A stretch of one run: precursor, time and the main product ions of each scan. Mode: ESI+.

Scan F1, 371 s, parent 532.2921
strong (>30%): 437.1914 438.1921
medium (5-30%): 438.2691 118.0819 379.0221 387.0327 131.0062 137.0922 264.9855 409.9917 303.1254 410.3299 237.0074 336.1714

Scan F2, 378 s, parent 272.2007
strong (>30%): 272.2012 159.0670 184.0744
medium (5-30%): 172.0767 160.0708 151.0101 161.1769 190.0927 185.0801 130.9980 98.9751 188.0863 270.1929 186.0876

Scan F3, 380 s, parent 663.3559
strong (>30%): 663.3546
medium (5-30%): 235.1168 229.9604 85.0661
weak (<5%): 310.9909 552.3262 403.4529 495.3008 362.0674 573.0339 270.9209 314.1963 140.1018 595.8607

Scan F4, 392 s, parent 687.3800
strong (>30%): 409.1902 335.1520 410.1948
medium (5-30%): 353.1631 595.3346 336.1621 249.1442 469.2162 104.0220 334.2326 317.1381 324.1619
weak (<5%): 338.9154 420.1259

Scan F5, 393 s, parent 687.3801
strong (>30%): 409.1908 335.1515 410.1943
medium (5-30%): 336.1575 353.1642 596.3221 323.1633 354.1667 685.4407 249.9667 317.1454 361.1948 409.2394
weak (<5%): 188.0157

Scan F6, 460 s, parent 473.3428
strong (>30%): 473.3428
medium (5-30%): 416.9076 171.1203 268.9579 135.0330 164.9336 123.0497 416.2827 191.0998 308.9538 388.1597 270.9110 449.2278 287.9866

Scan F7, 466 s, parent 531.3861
strong (>30%): 531.3871
medium (5-30%): 365.1952 336.0443 392.9572 309.1535 292.9914 155.0853 280.1461 323.0927 201.1213 366.2140 137.0249 240.1488 403.2578

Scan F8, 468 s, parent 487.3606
strong (>30%): 487.3617
medium (5-30%): 197.9622 132.0926 162.0641 175.0296 345.2349 158.9637 317.8401 157.0198 194.9169 180.9498 365.2028 156.9500 375.1970

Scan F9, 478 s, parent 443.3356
strong (>30%): 443.3358
medium (5-30%): 245.9131 300.2050 265.1543 250.2591 334.1486 291.1299 441.2841 158.0128 406.2816 319.9845 273.8973 283.2677 374.2044

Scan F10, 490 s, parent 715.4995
strong (>30%): 577.5181 282.2773
medium (5-30%): 578.5176 231.0924 164.0093 239.2329 265.2537 576.4943 95.0873 166.0154 297.1435 165.1687 321.2798 243.1523

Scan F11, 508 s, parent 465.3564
strong (>30%): 465.3584 368.3529 311.2979
medium (5-30%): 369.3484 312.3359 55.9312 144.0879 452.4753 232.8399 328.3421 289.2304 353.2330 145.9312 366.1538

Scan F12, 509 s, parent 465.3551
strong (>30%): 465.3534 368.3547 311.2941
medium (5-30%): 328.3171 102.0921 274.0979 123.1183 208.1423 164.9186 355.1750 135.0102 265.1964 353.2340 447.1875

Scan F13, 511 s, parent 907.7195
strong (>30%): 465.3568 466.3559
medium (5-30%): 465.4139 184.0695 158.9688 233.1764 649.8169 243.2828 680.4272 438.8527 146.9871 465.4508 235.1324 240.0903

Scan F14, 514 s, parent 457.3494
strong (>30%): 457.3498
medium (5-30%): 413.2446 147.1147 183.1328 237.1145 299.1238 256.1198 217.1511 443.0891 151.1469 189.1975 244.8663 455.1503 50.0226

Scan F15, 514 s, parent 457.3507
strong (>30%): 457.3478
medium (5-30%): 442.2698 293.1513 184.0732 157.0845 137.0109 179.1440 239.1886 254.2751 333.2514 421.9647 295.2181 455.3035 131.0846

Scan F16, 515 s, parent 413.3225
strong (>30%): 413.3226
medium (5-30%): 184.8886 177.1196 115.0814 328.0822 137.0621 111.0443 398.0412 397.1731 369.1338 387.1896 262.8447 210.9652 235.1414

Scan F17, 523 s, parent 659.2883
strong (>30%): 659.2861 551.3284
medium (5-30%): 495.2664 607.3923 121.1128 545.0432 336.1979 583.2549 148.9388 657.1967 254.1646 307.1231 526.1856 493.3310

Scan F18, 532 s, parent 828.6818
strong (>30%): 184.0747 165.1099
medium (5-30%): 828.6877 575.5230 146.9845 148.0832 531.6750 124.9935 200.1159 181.9484 185.0750 418.2850 270.9733 327.8299

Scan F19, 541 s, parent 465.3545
strong (>30%): 465.3560
medium (5-30%): 171.0973 463.3390 249.1596 231.1863 449.1908 209.1243 322.2751 163.1491 84.0772 184.8914 238.1139 221.0385 247.0585

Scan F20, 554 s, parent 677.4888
strong (>30%): 663.4485
medium (5-30%): 607.3932 664.4570 551.3306 108.0866 166.1360 212.0957 285.8187 231.0593 290.2417 320.2440 608.4155 261.1844 117.0882

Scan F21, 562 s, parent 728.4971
strong (>30%): 685.4346 686.4370
medium (5-30%): 687.4386
weak (<5%): 726.5234 589.5220 184.0736 688.4481 703.4346 259.0837

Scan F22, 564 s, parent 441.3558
strong (>30%): 441.3560
medium (5-30%): 178.9127 438.5073 227.1209 252.0012 184.8887 190.0848 180.8724 181.0435 352.6769 371.1650 262.8771 382.2419 400.2378

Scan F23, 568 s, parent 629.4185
strong (>30%): 463.3009 200.1248 301.2394 262.1429 460.2593 150.1104 627.4590 280.1461 627.9011 173.1213 211.7950 87.0413 261.1622 374.0317

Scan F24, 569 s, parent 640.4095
strong (>30%): 640.4063
medium (5-30%): 637.4154 284.8159 203.1265 229.1448 237.1175 229.1809 638.3976 285.8124 339.1532 271.1186 162.9234 200.1277 258.1608

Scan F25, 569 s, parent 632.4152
strong (>30%): 632.4143
medium (5-30%): 572.3895 293.1746 630.4029 294.1806 521.0771 576.3928 460.2704 284.8098 344.1910 433.6963 243.1219 355.2317 118.0801

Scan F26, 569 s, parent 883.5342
strong (>30%): 883.5347
medium (5-30%): 217.0990 184.0762 416.1786 672.4608 384.7884 714.4966 584.4654 686.4254 447.3352 462.2105 563.3312 278.0620 550.4786

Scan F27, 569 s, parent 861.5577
strong (>30%): 415.1748 471.2379 199.1299 527.3043 581.2386 637.2996 259.1711
medium (5-30%): 716.5135 676.3455 416.1850 582.2410 528.3082 714.5088 731.4285

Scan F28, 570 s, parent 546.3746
strong (>30%): 546.3764
medium (5-30%): 544.3609 377.1882 489.3223 432.2413 237.0840 543.4395 183.0656 434.2468 491.3183 216.8671 490.2995 157.1068 349.1981

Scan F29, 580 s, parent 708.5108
strong (>30%): 607.3907 663.4526 551.3263 608.3940 495.2664 664.4593
medium (5-30%): 496.2686 552.3329 553.3357 497.2686 439.2064 609.3951 284.8212 665.4615

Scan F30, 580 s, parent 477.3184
strong (>30%): 477.3168 153.0557 311.2932 365.1910
medium (5-30%): 253.0641 366.1888 225.1834 313.2740 374.8580 241.1787 154.0521 197.1909 359.2325 191.1935

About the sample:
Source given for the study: Homo sapiens
Acquired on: maXis
Preparation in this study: Isolates grown on Todd Hewitt agar plates, extracted and analyzed by LC-MS on a maXis qTOF.
Medium: Todd Hewitt agar
Material: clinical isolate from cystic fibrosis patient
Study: CF Strains Todd Hewitt Agar
Keywords: Cystic fibrosis, bacterial isolates
